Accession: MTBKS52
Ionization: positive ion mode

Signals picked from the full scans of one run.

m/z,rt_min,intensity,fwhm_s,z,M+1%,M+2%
117.934,0.06,2.8e1,5,-,-,-
159.964,0.06,1.2e1,3,-,-,-
135.946,0.10,1.5e1,10,-,-,-
145.957,0.14,1.3e1,5,-,-,-
114.966,0.17,1.4e1,9,-,-,-
107.955,0.17,1.2e1,5,-,-,-
163.942,0.19,1.1e1,5,-,-,-
117.936,0.21,3.4e1,8,-,-,-
135.946,0.21,1.5e1,10,-,-,-
112.962,0.28,1.2e1,3,-,-,-
117.937,0.29,3.6e1,13,-,-,-
159.961,0.29,1.1e1,7,-,-,-
303.886,0.30,1.3e1,7,-,-,-
142.965,0.30,1.1e1,5,-,-,-
118.943,0.35,1.8e1,14,-,-,-
139.965,0.35,1.4e1,3,-,-,-
135.943,0.36,1.9e1,7,-,-,-
142.960,0.38,1.4e1,7,-,-,-
114.075,0.41,1.2e1,8,-,-,-
107.953,0.44,1.4e1,4,-,-,-
149.951,0.44,1.2e1,13,-,-,-
143.960,0.45,2.7e1,8,-,-,-
114.972,0.45,1.8e1,5,-,-,-
163.941,0.51,1.3e1,4,-,-,-
135.946,0.52,2.2e1,18,-,-,-
112.960,0.52,1.8e1,3,-,-,-
159.963,0.53,1.6e1,6,-,-,-
145.934,0.54,3.1e1,3,-,-,-
107.947,0.56,1.9e1,5,-,-,-
112.957,0.59,1.9e1,3,-,-,-
114.071,0.59,1.2e1,2,-,-,-
130.968,0.62,4.7e1,12,-,-,-
130.965,0.63,4.9e1,12,-,-,-
117.935,0.64,3.0e1,15,-,-,-
186.960,0.65,3.0e1,3,-,-,-
146.166,0.69,5.1e1,3,-,-,-
269.949,0.70,5.3e1,3,-,-,-
526.902,0.70,5.2e1,2,-,-,-
100.025,0.70,5.1e1,3,-,-,-
498.906,0.70,3.6e1,3,-,-,-
329.890,0.70,1.8e1,2,-,-,-
262.865,0.70,1.8e1,3,-,-,-
585.870,0.70,1.8e1,2,-,-,-
418.856,0.70,1.5e1,6,-,-,-
300.900,0.71,6.1e1,3,-,-,-
527.878,0.71,5.4e1,2,-,-,-
256.939,0.71,5.0e1,3,-,-,-
285.896,0.71,5.0e1,3,-,-,-
330.857,0.71,4.7e1,3,-,-,-
412.918,0.71,4.4e1,3,-,-,-
411.920,0.71,4.3e1,3,-,-,-
133.001,0.71,3.9e1,3,-,-,-
130.018,0.71,3.9e1,4,-,-,-
450.902,0.71,2.9e1,3,-,-,-
110.265,0.71,2.8e1,3,-,-,-
102.022,0.71,1.1e1,4,-,-,-
117.945,0.72,5.9e1,4,-,-,-
441.876,0.72,5.4e1,4,-,-,-
116.987,0.72,4.1e1,4,-,-,-
263.937,0.72,3.7e1,2,-,-,-
446.829,0.72,3.3e1,4,-,-,-
443.875,0.72,3.3e1,3,-,-,-
232.924,0.72,2.8e1,4,-,-,-
224.910,0.72,2.1e1,3,-,-,-
153.953,0.72,1.3e1,3,-,-,-
105.005,0.73,2.8e1,4,-,-,-
244.945,0.73,2.0e1,3,-,-,-
932.595,0.77,5.9e1,3,-,-,-
1452.319,0.77,5.6e1,3,-,-,-
1123.462,0.78,5.8e1,2,-,-,-
1075.492,0.78,4.5e1,3,-,-,-
1252.413,0.78,4.3e1,3,-,-,-
764.652,0.78,4.1e1,3,-,-,-
1024.521,0.78,4.1e1,2,-,-,-
1217.449,0.78,3.0e1,3,-,-,-
1282.399,0.79,4.7e1,3,-,-,-
1022.504,0.79,4.3e1,2,-,-,-
1272.418,0.79,4.2e1,3,-,-,-
963.544,0.80,5.7e1,4,-,-,-
997.527,0.80,4.4e1,3,-,-,-
1278.398,0.80,3.5e1,3,-,-,-
1058.481,0.80,4.2e1,2,-,-,-
332.798,0.83,2.5e1,3,-,-,-
305.137,0.84,6.1e1,2,-,-,-
298.993,0.85,5.6e1,3,-,-,-
120.066,0.85,4.4e1,3,-,-,-
252.979,0.87,3.1e1,3,-,-,-
118.086,0.87,2.9e1,3,-,-,-
177.059,0.87,2.7e1,3,-,-,-
203.054,0.88,5.4e1,3,-,-,-
159.054,0.89,4.2e1,3,-,-,-
277.033,0.89,1.7e1,3,-,-,-
457.115,0.90,5.6e1,3,-,-,-
249.036,0.90,4.3e1,3,-,-,-
133.065,0.91,2.5e1,3,-,-,-
265.019,0.92,5.0e1,3,-,-,-
1408.448,0.93,5.2e1,3,-,-,-
725.213,0.93,4.4e1,4,-,-,-
106.050,0.93,1.8e1,5,-,-,-
109.028,0.94,6.6e1,2,-,-,-
115.041,0.94,3.0e1,5,-,-,-
1046.310,0.94,2.5e1,3,-,-,-
187.104,0.94,2.1e1,3,-,-,-
149.060,0.94,1.9e1,5,-,-,-
120.069,0.94,1.3e1,5,-,-,-
360.149,0.95,5.0e1,4,-,-,-
686.244,0.95,4.9e1,3,-,-,-
1080.265,0.95,4.4e1,3,-,-,-
136.060,0.95,4.1e1,3,-,-,-
112.050,0.95,2.4e1,2,-,-,-
1066.318,0.96,5.1e1,3,1,69,-
279.049,0.96,4.8e1,3,-,-,-
133.060,0.96,4.7e1,6,-,-,-
175.109,0.96,4.5e1,3,-,-,-
448.170,0.96,3.7e1,4,-,-,-
261.040,0.96,3.7e1,5,-,-,-
152.058,0.96,3.4e1,4,-,-,-
714.202,0.96,3.0e1,4,-,-,-
134.046,0.96,6.4e1,6,-,-,-
414.041,0.96,5.4e1,6,-,-,-
370.076,0.96,4.2e1,3,-,-,-
293.999,0.96,2.7e1,4,-,-,-
776.110,0.98,6.3e1,4,-,-,-
797.124,0.98,6.2e1,3,-,-,-
531.068,0.98,5.3e1,7,-,-,-
836.127,0.98,4.7e1,4,-,-,-
775.134,0.98,4.3e1,6,-,-,-
777.139,0.99,3.9e1,4,-,-,-
553.062,0.99,3.7e1,6,-,-,-
874.076,0.99,2.5e1,4,-,-,-
306.005,0.99,2.4e1,7,-,-,-
614.061,0.99,1.2e1,5,-,-,-
499.115,1.00,4.1e1,4,-,-,-
324.022,1.00,3.4e1,5,-,-,-
157.014,1.00,2.6e1,6,-,-,-
861.121,1.00,1.7e1,4,-,-,-
495.017,1.01,4.6e1,7,-,-,-
147.076,1.02,3.8e1,10,-,-,-
368.002,1.03,2.8e1,7,-,-,-
210.942,1.03,2.6e1,7,-,-,-
568.013,1.03,1.0e1,4,-,-,-
533.064,1.04,3.0e1,5,-,-,-
115.037,1.04,1.6e1,5,-,-,-
129.022,1.05,1.0e1,4,-,-,-
516.995,1.06,3.4e1,4,-,-,-
189.041,1.06,1.5e1,6,-,-,-
141.960,1.07,2.7e1,5,-,-,-
105.112,1.07,1.2e1,5,-,-,-
496.996,1.07,1.0e1,4,-,-,-
393.994,1.07,2.1e1,5,-,-,-
366.113,1.07,1.7e1,3,-,-,-
157.011,1.09,3.4e1,7,-,-,-
349.993,1.09,1.6e1,4,-,-,-
321.965,1.10,4.9e1,6,-,-,-
368.013,1.10,2.3e1,5,-,-,-
530.073,1.10,1.8e1,5,-,-,-
368.997,1.10,1.3e1,5,-,-,-
277.031,1.11,6.0e1,4,-,-,-
322.970,1.11,5.2e1,9,-,-,-
157.014,1.11,3.2e1,4,-,-,-
324.011,1.11,2.8e1,4,-,-,-
315.934,1.11,1.5e1,7,-,-,-
476.159,1.11,1.2e1,3,-,-,-
531.065,1.12,3.0e1,3,-,-,-
333.968,1.12,2.0e1,4,-,-,-
115.039,1.12,1.8e1,5,-,-,-
486.057,1.12,1.4e1,4,-,-,-
334.965,1.13,1.5e1,4,-,-,-
185.005,1.14,1.9e1,4,-,-,-
101.024,1.14,1.2e1,3,-,-,-
276.116,1.15,4.4e1,4,-,-,-
363.002,1.15,3.7e1,7,-,-,-
128.953,1.15,1.7e1,6,-,-,-
325.042,1.17,3.2e1,8,-,-,-
148.060,1.20,3.6e1,10,-,-,-
322.086,1.20,1.1e1,4,-,-,-
130.967,1.23,3.2e1,5,-,-,-
113.965,1.23,2.5e1,18,-,-,-
133.064,1.23,1.3e1,9,-,-,-
128.950,1.25,3.1e1,18,-,-,-
143.959,1.26,2.3e1,3,-,-,-
128.954,1.27,2.4e1,4,-,-,-
115.038,1.28,2.1e1,4,-,-,-
169.989,1.29,1.9e1,4,-,-,-
101.022,1.29,1.7e1,3,-,-,-
157.019,1.29,1.9e1,4,-,-,-
233.114,1.30,1.5e1,3,-,-,-
129.022,1.30,1.3e1,5,-,-,-
161.094,1.31,4.5e1,4,-,-,-
397.031,1.31,1.4e1,5,-,-,-
129.017,1.31,1.3e1,6,-,-,-
117.938,1.31,1.1e1,6,-,-,-
124.042,1.32,3.1e1,3,-,-,-
115.036,1.32,1.2e1,4,-,-,-
158.965,1.34,4.4e1,5,-,-,-
113.963,1.34,2.9e1,4,-,-,-
127.037,1.34,1.9e1,5,-,-,-
114.969,1.34,1.5e1,9,-,-,-
147.074,1.34,1.4e1,5,-,-,-
185.004,1.35,5.0e1,4,-,-,-
141.962,1.37,5.5e1,8,-,-,-
113.026,1.37,1.4e1,5,-,-,-
143.030,1.38,2.1e1,4,-,-,-
127.041,1.39,1.4e1,6,-,-,-
113.967,1.40,3.4e1,8,-,-,-
269.967,1.40,1.6e1,3,-,-,-
273.940,1.40,1.4e1,6,-,-,-
102.058,1.40,1.0e1,5,-,-,-
104.053,1.41,3.3e1,3,-,-,-
433.979,1.41,1.9e1,3,-,-,-
123.054,1.41,1.1e1,5,-,-,-
175.020,1.41,1.1e1,6,-,-,-
285.958,1.43,1.7e1,4,-,-,-
465.973,1.44,1.9e1,9,-,-,-
277.031,1.45,2.3e1,6,-,-,-
158.964,1.45,4.7e1,4,-,-,-
223.059,1.46,1.0e1,4,-,-,-
405.981,1.47,6.8e1,4,-,-,-
462.981,1.47,6.3e1,3,-,-,-
125.021,1.47,5.3e1,2,-,-,-
329.946,1.47,1.4e1,4,-,-,-
112.955,1.47,1.2e1,5,-,-,-
113.022,1.48,6.1e1,4,-,-,-
143.034,1.48,5.7e1,3,-,-,-
227.017,1.48,5.4e1,3,-,-,-
141.018,1.48,4.4e1,3,-,-,-
104.102,1.48,1.1e1,6,-,-,-
450.984,1.49,5.6e1,3,-,-,-
391.982,1.49,3.3e1,5,-,-,-
589.048,1.49,2.0e1,4,-,-,-
439.992,1.50,4.9e1,4,-,-,-
147.027,1.50,4.3e1,3,-,-,-
215.019,1.50,4.1e1,3,-,-,-
175.023,1.50,4.0e1,4,-,-,-
348.072,1.50,3.9e1,9,-,-,-
322.592,1.50,2.5e1,3,-,-,-
189.036,1.50,1.5e1,4,-,-,-
440.986,1.51,5.1e1,5,-,-,-
263.952,1.51,4.5e1,4,-,-,-
201.961,1.51,4.4e1,5,-,-,-
391.000,1.51,1.1e1,4,-,-,-
201.955,1.51,4.9e1,6,-,-,-
229.154,1.51,3.9e1,4,-,-,-
291.951,1.51,3.0e1,6,-,-,-
130.969,1.56,4.1e1,8,-,-,-
158.960,1.57,5.1e1,5,-,-,-
114.971,1.57,1.9e1,3,-,-,-
114.072,1.57,1.3e1,8,-,-,-
159.959,1.57,1.2e1,4,-,-,-
148.064,1.58,1.2e1,2,-,-,-
145.936,1.60,2.3e1,4,-,-,-
211.964,1.62,2.6e1,3,-,-,-
326.965,1.62,1.7e1,4,-,-,-
193.925,1.63,1.0e1,5,-,-,-
275.991,1.64,1.9e1,4,-,-,-
186.953,1.66,2.0e1,3,-,-,-
396.035,1.66,1.4e1,4,-,-,-
113.963,1.67,3.5e1,5,-,-,-
323.087,1.67,2.1e1,5,-,-,-
135.941,1.69,1.2e1,3,-,-,-
128.954,1.70,3.9e1,17,-,-,-
538.136,1.70,1.2e1,6,-,-,-
278.574,1.70,1.1e1,4,-,-,-
148.059,1.71,1.7e1,5,-,-,-
202.951,1.72,1.1e1,5,-,-,-
135.944,1.73,1.1e1,5,-,-,-
148.064,1.73,1.1e1,7,-,-,-
117.936,1.74,2.5e1,11,-,-,-
114.976,1.74,1.4e1,8,-,-,-
114.073,1.77,1.3e1,7,-,-,-
163.100,1.78,1.1e1,4,-,-,-
143.957,1.78,2.6e1,13,-,-,-
190.072,1.78,1.4e1,7,-,-,-
313.566,1.78,1.1e1,4,-,-,-
323.082,1.79,3.0e1,6,-,-,-
128.950,1.84,4.7e1,10,-,-,-
229.154,1.85,3.9e1,4,-,-,-
524.194,1.86,1.4e1,4,-,-,-
119.049,1.87,4.0e1,3,-,-,-
130.050,1.88,6.2e1,3,-,-,-
615.163,1.88,3.5e1,3,-,-,-
275.560,1.88,3.1e1,5,-,-,-
215.981,1.88,1.5e1,4,-,-,-
217.955,1.89,5.6e1,4,-,-,-
241.156,1.89,3.8e1,9,-,-,-
486.115,1.89,1.8e1,5,-,-,-
309.078,1.89,1.4e1,5,-,-,-
328.146,1.89,1.1e1,4,-,-,-
189.958,1.89,4.9e1,4,-,-,-
213.975,1.89,3.5e1,4,-,-,-
117.943,1.89,1.4e1,2,-,-,-
115.965,1.89,1.1e1,10,-,-,-
322.080,1.92,2.2e1,4,-,-,-
186.961,1.93,2.5e1,6,-,-,-
169.010,1.93,2.3e1,2,-,-,-
188.058,1.93,1.2e1,3,-,-,-
117.934,1.95,1.5e1,4,-,-,-
260.161,1.96,3.1e1,3,-,-,-
121.065,1.97,2.3e1,3,-,-,-
322.095,1.98,1.5e1,4,-,-,-
141.960,1.99,6.7e1,35,-,-,-
145.931,2.00,2.1e1,12,-,-,-
649.210,2.00,1.5e1,3,-,-,-
484.111,2.02,1.0e1,4,-,-,-
288.201,2.04,2.6e1,4,-,-,-
284.099,2.05,3.9e1,3,-,-,-
137.048,2.05,2.4e1,2,-,-,-
117.935,2.05,1.3e1,3,-,-,-
128.953,2.07,5.2e1,20,-,-,-
241.153,2.07,1.4e1,4,-,-,-
186.960,2.09,3.2e1,5,-,-,-
186.956,2.10,2.9e1,5,-,-,-
114.972,2.10,2.1e1,10,-,-,-
111.021,2.10,1.6e1,11,-,-,-
322.093,2.11,1.2e1,4,-,-,-
171.031,2.13,1.3e1,4,-,-,-
115.964,2.16,1.4e1,6,-,-,-
123.048,2.16,1.2e1,3,-,-,-
117.941,2.17,1.2e1,4,-,-,-
143.961,2.19,1.6e1,10,-,-,-
114.073,2.19,1.2e1,13,-,-,-
481.107,2.20,3.7e1,3,-,-,-
481.094,2.21,3.0e1,5,-,-,-
115.969,2.21,1.3e1,6,-,-,-
111.985,2.22,1.3e1,4,-,-,-
112.963,2.24,1.1e1,7,-,-,-
160.076,2.26,3.9e1,3,-,-,-
189.120,2.32,3.2e1,4,-,-,-
114.971,2.32,2.0e1,4,-,-,-
156.962,2.33,1.0e1,4,-,-,-
283.130,2.34,1.3e1,3,-,-,-
102.095,2.35,1.4e1,3,-,-,-
114.964,2.38,1.3e1,4,-,-,-
111.985,2.39,1.3e1,4,-,-,-
115.965,2.41,1.3e1,12,-,-,-
112.956,2.42,1.8e1,19,-,-,-
114.076,2.44,1.2e1,4,-,-,-
100.508,2.45,1.2e1,7,-,-,-
114.972,2.47,2.2e1,4,-,-,-
142.964,2.49,1.0e1,7,-,-,-
114.072,2.49,1.0e1,6,-,-,-
156.969,2.52,1.2e1,4,-,-,-
149.060,2.55,2.8e1,4,-,-,-
121.084,2.55,5.9e1,3,-,-,-
115.965,2.56,1.3e1,6,-,-,-
145.931,2.57,1.8e1,4,-,-,-
434.157,2.57,1.6e1,4,-,-,-
141.960,2.58,5.0e1,6,-,-,-
145.938,2.59,2.0e1,7,-,-,-
112.014,2.60,1.4e1,4,-,-,-
114.971,2.63,1.8e1,8,-,-,-
169.049,2.65,1.3e1,3,-,-,-
195.124,2.66,1.3e1,4,-,-,-
141.957,2.66,5.7e1,10,-,-,-
217.099,2.66,1.4e1,3,-,-,-
128.951,2.67,6.0e1,6,-,-,-
281.151,2.67,4.0e1,3,-,-,-
111.020,2.68,2.7e1,8,-,-,-
171.997,2.69,1.1e1,8,-,-,-
141.959,2.71,6.3e1,26,-,-,-
115.969,2.73,1.3e1,3,-,-,-
117.942,2.77,1.7e1,4,-,-,-
130.969,2.79,5.8e1,5,-,-,-
186.960,2.79,4.1e1,10,-,-,-
156.968,2.82,1.2e1,4,-,-,-
113.966,2.82,6.5e1,7,-,-,-
115.966,2.88,1.7e1,6,-,-,-
128.950,2.88,5.9e1,6,-,-,-
111.018,2.89,2.7e1,12,-,-,-
111.980,2.89,1.8e1,3,-,-,-
171.993,2.92,1.1e1,13,-,-,-
102.087,2.92,1.0e1,6,-,-,-
475.172,2.93,5.4e1,3,-,-,-
169.983,2.93,1.7e1,6,-,-,-
135.101,2.94,2.9e1,4,-,-,-
320.137,2.94,1.4e1,5,-,-,-
145.930,2.95,2.1e1,3,-,-,-
466.072,2.95,1.5e1,2,-,-,-
100.509,3.00,1.3e1,6,-,-,-
115.965,3.02,2.4e1,10,-,-,-
112.959,3.02,1.8e1,4,-,-,-
149.951,3.06,1.2e1,4,-,-,-
231.170,3.08,1.9e1,3,-,-,-
128.951,3.09,5.8e1,14,-,-,-
229.156,3.09,3.1e1,3,-,-,-
111.019,3.11,3.2e1,9,-,-,-
112.015,3.14,1.8e1,10,-,-,-
159.959,3.14,1.7e1,7,-,-,-
145.926,3.14,1.7e1,6,-,-,-
186.958,3.16,4.9e1,13,-,-,-
114.971,3.17,1.7e1,23,-,-,-
111.983,3.19,1.7e1,9,-,-,-
241.886,3.19,1.1e1,6,-,-,-
192.066,3.20,2.8e1,4,-,-,-
158.003,3.20,1.4e1,7,-,-,-
163.095,3.20,1.0e1,6,-,-,-
110.017,3.22,1.3e1,9,-,-,-
113.963,3.23,6.2e1,6,-,-,-
117.941,3.26,1.2e1,5,-,-,-
159.964,3.29,1.2e1,8,-,-,-
